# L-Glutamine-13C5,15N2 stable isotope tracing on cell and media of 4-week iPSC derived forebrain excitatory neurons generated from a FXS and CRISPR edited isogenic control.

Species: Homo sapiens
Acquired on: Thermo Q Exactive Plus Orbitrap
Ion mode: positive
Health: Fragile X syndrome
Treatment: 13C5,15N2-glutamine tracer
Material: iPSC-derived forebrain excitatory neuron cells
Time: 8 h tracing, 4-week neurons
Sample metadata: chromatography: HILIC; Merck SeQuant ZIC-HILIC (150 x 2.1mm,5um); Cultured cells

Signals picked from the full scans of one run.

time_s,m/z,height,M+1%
406,121.065,9.6e5,-
406,223.108,8.8e5,-
406,251.160,8.5e5,-
406,370.164,5.9e5,-
406,204.063,5.3e5,-
406,183.078,5.1e5,-
406,206.081,4.2e5,-
406,403.190,2.4e5,-
406,178.086,1.8e5,-
406,222.043,1.6e5,-
406,488.171,1.6e5,-
406,102.067,1.2e5,-
406,391.284,1.1e5,-
406,183.160,1.1e5,-
407,318.109,4.9e5,-
407,107.049,2.2e5,-
407,260.058,1.9e5,-
407,136.070,1.8e5,-
407,437.133,1.6e5,-
407,108.081,1.3e5,-
407,134.060,1.2e5,-
407,531.176,1.1e5,-
407,130.106,9.3e4,-
407,177.113,7.4e4,-
409,260.072,3.9e5,-
409,160.076,3.5e5,-
409,420.179,3.1e5,-
409,299.065,3.1e5,-
409,220.098,2.0e5,-
409,472.176,1.7e5,-
409,263.084,1.7e5,-
409,515.182,1.5e5,-
409,295.054,1.3e5,-
409,167.154,9.0e4,-
409,130.123,8.7e4,-
410,143.082,7.4e5,-
410,300.159,7.0e5,-
410,426.150,1.6e5,-
410,206.139,1.5e5,-
410,146.154,1.1e5,-
